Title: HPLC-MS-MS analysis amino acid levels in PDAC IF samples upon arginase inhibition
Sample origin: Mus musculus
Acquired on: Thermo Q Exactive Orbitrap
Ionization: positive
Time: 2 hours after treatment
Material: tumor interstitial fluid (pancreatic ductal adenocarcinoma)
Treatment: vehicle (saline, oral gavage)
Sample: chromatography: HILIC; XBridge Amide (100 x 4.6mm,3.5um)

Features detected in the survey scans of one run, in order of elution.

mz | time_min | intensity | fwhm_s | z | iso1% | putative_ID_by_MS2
310.2007 | 6.07 | 8.3e5 | 9 | 1 | 18 |
467.1795 | 6.11 | 1.1e8 | 7 | 1 | 18 |
484.2061 | 6.11 | 2.5e7 | 7 | 1 | 18 | C16H40NO11P2+
387.2135 | 6.11 | 1.4e6 | 6 | 1 | 21 |
479.8062 | 6.11 | 8.8e5 | 9 | 2 | 48 |
489.1618 | 6.14 | 9.0e6 | 7 | 1 | 18 | C16H36NaO11P2+
353.2315 | 6.14 | 2.1e6 | 6 | 1 | 19 |
146.1650 | 6.14 | 1.8e6 | 22 | - | - | spermidine, C7H19N3 [M+H]+
199.0385 | 6.14 | 1.1e6 | 22 | 1 | 6 |
388.2686 | 6.14 | 1.1e6 | 6 | 1 | 19 |
409.1977 | 6.14 | 9.1e5 | 6 | 1 | 20 |
222.0546 | 6.16 | 3.6e6 | 17 | 1 | 8 |
79.9896 | 6.16 | 2.9e6 | 10 | - | - |
203.1500 | 6.18 | 9.9e5 | 7 | 1 | 9 |
183.0528 | 6.21 | 1.9e6 | 10 | - | - |
167.0789 | 6.21 | 9.7e5 | 10 | 1 | 7 |
83.0603 | 6.23 | 9.4e6 | 20 | - | - |
61.0398 | 6.23 | 1.4e6 | 4 | - | - |
202.1799 | 6.26 | 1.4e6 | 16 | 1 | 11 |
105.0422 | 6.28 | 2.3e6 | 49 | - | - |
241.0602 | 6.28 | 1.4e6 | 13 | 1 | 7 |
200.0339 | 6.30 | 5.5e6 | 13 | 1 | 5 |
61.0398 | 6.30 | 5.0e6 | 9 | 1 | 1 |
81.0447 | 6.30 | 2.6e6 | 12 | - | - |
219.0397 | 6.30 | 1.5e6 | 10 | 1 | 15 |
102.0661 | 6.30 | 1.0e6 | 10 | 1 | 3 |
203.0622 | 6.30 | 9.9e5 | 12 | 1 | 10 |
90.0549 | 6.35 | 1.3e6 | 71 | - | - |
260.1853 | 6.38 | 1.8e6 | 7 | 1 | 13 |
184.0565 | 6.38 | 1.0e6 | 16 | 1 | 9 |
81.0447 | 6.50 | 2.2e6 | 23 | - | - |
199.0010 | 6.50 | 1.1e6 | 56 | - | - |
178.1337 | 6.52 | 7.1e6 | 9 | 1 | 10 |
140.0015 | 6.54 | 1.5e6 | 27 | - | - |
268.1036 | 6.59 | 1.3e6 | 10 | 1 | 9 |
175.0014 | 6.62 | 1.4e7 | 6 | 1 | 5 |
137.0456 | 6.64 | 5.6e7 | 9 | 1 | 0 |
181.0281 | 6.64 | 1.3e7 | 27 | 1 | 6 |
203.2227 | 6.64 | 1.2e7 | 9 | 1 | 10 |
245.2332 | 6.64 | 1.0e7 | 14 | 1 | 12 |
146.1650 | 6.64 | 1.0e7 | 29 | 1 | 7 | spermidine, C7H19N3 [M+H]+
159.0275 | 6.64 | 5.2e6 | 9 | 1 | 5 |
246.1696 | 6.64 | 3.1e6 | 11 | 1 | 13 |
165.0507 | 6.64 | 3.1e6 | 24 | 1 | 4 |
138.0489 | 6.64 | 3.1e6 | 9 | - | - |
152.0218 | 6.64 | 2.7e6 | 7 | 1 | 4 |
241.0492 | 6.64 | 2.5e6 | 26 | 1 | 8 |
200.0228 | 6.64 | 2.4e6 | 26 | 1 | 6 |
215.2227 | 6.64 | 2.3e6 | 29 | 1 | 10 |
129.1385 | 6.64 | 1.5e6 | 14 | 1 | 6 |
237.9785 | 6.64 | 1.4e6 | 23 | 1 | 5 |
211.2729 | 6.64 | 1.2e6 | 9 | 1 | 12 |
118.0861 | 6.64 | 1.1e6 | 50 | - | - | C5H12NO2+
257.2332 | 6.64 | 8.0e5 | 29 | 1 | 13 |
114.0661 | 6.66 | 1.3e7 | 10 | 1 | 4 |
172.1191 | 6.66 | 6.6e6 | 9 | 1 | 6 |
64.0159 | 6.66 | 3.1e6 | 43 | 1 | 2 |
120.9661 | 6.66 | 2.2e6 | 21 | 1 | 2 |
222.0047 | 6.66 | 2.0e6 | 21 | 1 | 7 |
136.0481 | 6.66 | 1.9e6 | 7 | 1 | 5 |
218.9429 | 6.66 | 9.9e5 | 19 | - | - |
122.0810 | 6.66 | 9.4e5 | 60 | - | - |
278.9552 | 6.66 | 9.3e5 | 20 | 1 | 6 |
202.9690 | 6.66 | 7.3e5 | 16 | - | - |
200.1390 | 6.69 | 3.1e6 | 7 | 1 | 9 |
142.0861 | 6.69 | 2.4e6 | 6 | 1 | 7 |
104.9922 | 6.69 | 1.5e6 | 20 | 1 | 3 |
195.0986 | 6.71 | 3.5e6 | 11 | 1 | 6 |
247.1662 | 6.71 | 2.1e6 | 35 | 1 | 11 |
112.8956 | 6.71 | 1.7e6 | 33 | - | - |
153.0899 | 6.71 | 1.4e6 | 6 | - | - |
117.1133 | 6.71 | 1.2e6 | 6 | - | - |
96.9217 | 6.71 | 1.2e6 | 9 | - | - |
100.1119 | 6.71 | 1.1e6 | 9 | 1 | 6 |
345.2487 | 6.71 | 8.3e5 | 6 | - | - |
194.1173 | 6.73 | 8.4e5 | 7 | - | - |
124.0868 | 6.73 | 7.8e5 | 9 | 1 | 6 |
150.1123 | 6.81 | 7.5e6 | 11 | 1 | 6 |
158.1537 | 6.86 | 9.1e5 | 10 | 1 | 8 |
232.1539 | 6.97 | 1.3e7 | 14 | 1 | 12 | C11H22NO4+
137.0456 | 7.02 | 1.5e7 | 7 | 1 | 5 |
269.0877 | 7.02 | 8.4e6 | 7 | 1 | 10 |
160.1330 | 7.02 | 2.8e6 | 9 | 1 | 7 |
307.0432 | 7.05 | 6.2e6 | 9 | 1 | 10 |
327.1404 | 7.05 | 5.5e6 | 6 | 1 | 11 |
247.1662 | 7.05 | 1.9e6 | 29 | 1 | 11 |
291.0694 | 7.05 | 1.4e6 | 7 | 1 | 10 |
275.1097 | 7.05 | 9.9e5 | 6 | - | - |
112.8955 | 7.05 | 8.6e5 | 4 | - | - |
194.1172 | 7.05 | 8.6e5 | 10 | - | - |
188.0702 | 7.07 | 7.7e6 | 10 | 1 | 11 |
153.0899 | 7.07 | 1.3e6 | 27 | 1 | 4 |
117.1133 | 7.07 | 1.2e6 | 27 | - | - |
176.1131 | 7.09 | 8.6e7 | 9 | - | - |
166.0859 | 7.09 | 6.2e7 | 7 | 1 | 7 | C9H11NO2 [M+H]+
205.0968 | 7.09 | 2.8e7 | 10 | 1 | 12 | Tryptophan, C11H12N2O2 [M+H]+
129.1045 | 7.09 | 1.4e7 | 9 | - | - |
120.0806 | 7.09 | 8.1e6 | 9 | 1 | 10 |
175.1099 | 7.09 | 6.8e6 | 9 | - | - |
128.1011 | 7.09 | 1.0e6 | 7 | - | - |
220.1175 | 7.12 | 1.4e6 | 8 | 1 | 10 |
139.1188 | 7.14 | 7.3e7 | 6 | 1 | 1 |
64.0159 | 7.14 | 3.2e6 | 11 | - | - |
231.0834 | 7.14 | 7.6e5 | 8 | 1 | 9 |
166.9505 | 7.14 | 7.6e5 | 13 | - | - |
132.1017 | 7.16 | 1.3e8 | 11 | 1 | 0 |
133.1050 | 7.16 | 8.5e6 | 11 | 1 | 2 |
83.0603 | 7.16 | 7.0e6 | 33 | - | - |
173.1282 | 7.16 | 9.4e5 | 38 | 1 | 9 |
138.1156 | 7.19 | 3.8e6 | 18 | - | - |
150.9765 | 7.19 | 1.6e6 | 13 | - | - |
135.0026 | 7.19 | 1.4e6 | 13 | 1 | 3 |
86.0963 | 7.21 | 7.0e6 | 10 | 1 | 5 |
201.0519 | 7.21 | 1.1e6 | 8 | 1 | 7 |
281.0545 | 7.23 | 2.2e6 | 17 | 1 | 8 |
265.0808 | 7.23 | 2.1e6 | 17 | 1 | 8 |
180.1016 | 7.23 | 1.6e6 | 9 | 1 | 8 |
243.0988 | 7.26 | 1.3e7 | 17 | 1 | 8 |
202.1183 | 7.26 | 1.9e6 | 9 | 1 | 8 |
118.1225 | 7.26 | 1.3e6 | 10 | 1 | 5 |
122.0810 | 7.26 | 1.2e6 | 20 | - | - |
218.1383 | 7.28 | 2.9e7 | 9 | 1 | 11 |
244.0924 | 7.28 | 2.9e6 | 9 | 1 | 8 |
112.0504 | 7.28 | 1.0e6 | 9 | 1 | 6 |
302.1452 | 7.28 | 1.0e6 | 10 | 1 | 12 |
146.1649 | 7.31 | 7.2e6 | 24 | 1 | 8 |
92.1101 | 7.31 | 4.3e6 | 16 | - | - |
134.1174 | 7.31 | 3.7e6 | 11 | 1 | 6 |
282.0482 | 7.31 | 1.0e6 | 10 | 1 | 18 |
129.1385 | 7.31 | 1.0e6 | 20 | 1 | 8 |
86.0963 | 7.33 | 4.5e6 | 13 | - | - |
90.0549 | 7.35 | 1.6e6 | 31 | - | - |
118.0861 | 7.38 | 2.5e6 | 27 | - | - | C5H12NO2+
199.0565 | 7.38 | 9.4e5 | 10 | - | - |
165.0507 | 7.40 | 2.2e6 | 50 | - | - |
222.0545 | 7.40 | 1.8e6 | 31 | - | - |
139.0501 | 7.42 | 2.4e6 | 10 | 1 | 6 |
105.0422 | 7.42 | 2.3e6 | 51 | - | - |
112.8956 | 7.42 | 1.3e6 | 38 | - | - |
245.2332 | 7.45 | 8.5e6 | 17 | 1 | 12 |
203.2227 | 7.45 | 7.9e6 | 19 | 1 | 9 |
79.9896 | 7.45 | 2.6e6 | 38 | - | - |
104.9922 | 7.45 | 1.8e6 | 13 | - | - |
215.2226 | 7.45 | 1.3e6 | 19 | - | - |
211.2729 | 7.45 | 8.6e5 | 19 | 1 | 9 |
257.2331 | 7.45 | 7.7e5 | 31 | 1 | 13 |
122.0972 | 7.45 | 7.4e5 | 11 | - | - |
96.9217 | 7.47 | 1.1e6 | 43 | - | - |
262.1644 | 7.47 | 7.6e5 | 11 | 1 | 13 |
109.0632 | 7.50 | 7.3e5 | 10 | - | - |
176.1390 | 7.52 | 5.0e7 | 13 | 1 | 7 |
156.0717 | 7.52 | 4.6e7 | 10 | - | - |
150.0581 | 7.52 | 2.7e7 | 10 | 1 | 5 | Methionine, C5H11NO2S [M+H]+
104.1068 | 7.52 | 5.4e6 | 4 | - | - |
138.0484 | 7.52 | 4.7e6 | 10 | - | - |
133.0316 | 7.52 | 2.8e6 | 10 | 1 | 5 |
118.0814 | 7.52 | 2.1e6 | 6 | - | - |
155.0685 | 7.52 | 1.9e6 | 10 | - | - |
158.0676 | 7.52 | 1.9e6 | 10 | - | - |
118.0895 | 7.52 | 1.4e6 | 9 | - | - |
216.0096 | 7.52 | 9.1e5 | 10 | - | - |
118.0917 | 7.52 | 8.5e5 | 10 | - | - |
118.0860 | 7.54 | 2.6e8 | 11 | 1 | 0 |
119.0893 | 7.54 | 1.3e7 | 11 | 1 | 2 |
64.0159 | 7.54 | 3.9e6 | 36 | 1 | 3 |
200.0226 | 7.54 | 1.9e6 | 34 | 1 | 6 |
235.1648 | 7.54 | 1.5e6 | 7 | 1 | 11 |
257.1466 | 7.54 | 1.4e6 | 6 | - | - |
273.1206 | 7.54 | 7.7e5 | 7 | 1 | 13 |
156.0419 | 7.57 | 4.0e7 | 9 | 1 | 4 |
140.0679 | 7.57 | 3.0e7 | 9 | 1 | 5 |
136.9400 | 7.57 | 2.8e6 | 23 | - | - |
144.1016 | 7.57 | 2.1e6 | 11 | 1 | 8 |
120.9660 | 7.57 | 1.8e6 | 26 | 1 | 3 |
222.0045 | 7.57 | 1.4e6 | 26 | 1 | 7 |
202.9688 | 7.59 | 7.3e5 | 20 | - | - |
221.1855 | 7.61 | 2.5e7 | 10 | 1 | 10 |
114.0661 | 7.61 | 2.4e6 | 63 | - | - |
204.1226 | 7.69 | 7.6e7 | 10 | 1 | 10 | C9H18NO4+
181.0281 | 7.69 | 8.9e6 | 34 | 1 | 6 |
226.1045 | 7.69 | 3.5e6 | 10 | 1 | 9 |
242.0784 | 7.69 | 3.2e6 | 9 | 1 | 10 |
241.0491 | 7.69 | 2.0e6 | 33 | 1 | 9 |
159.1125 | 7.69 | 7.6e5 | 181 | - | - |
192.1080 | 7.71 | 2.8e7 | 11 | - | - |
182.0809 | 7.71 | 1.6e7 | 10 | 1 | 8 | C9H12NO3+
243.1829 | 7.71 | 3.7e6 | 10 | 1 | 11 |
191.1047 | 7.71 | 1.7e6 | 10 | - | - |
174.0845 | 7.71 | 1.7e6 | 10 | - | - |
77.0911 | 7.71 | 1.6e6 | 6 | - | - |
145.0993 | 7.71 | 1.5e6 | 11 | - | - |
148.0965 | 7.71 | 1.3e6 | 13 | 1 | 7 |
136.0754 | 7.71 | 1.1e6 | 11 | 1 | 9 |
165.0543 | 7.71 | 1.1e6 | 10 | 1 | 8 |
178.0237 | 7.71 | 9.3e5 | 9 | - | - |
104.1029 | 7.73 | 1.6e6 | 11 | - | - |
185.9594 | 7.76 | 2.2e6 | 9 | - | - |
104.1034 | 7.76 | 1.8e6 | 17 | - | - |
104.1029 | 7.76 | 1.7e6 | 10 | - | - |
104.1068 | 7.78 | 2.9e8 | 13 | 1 | 0 |
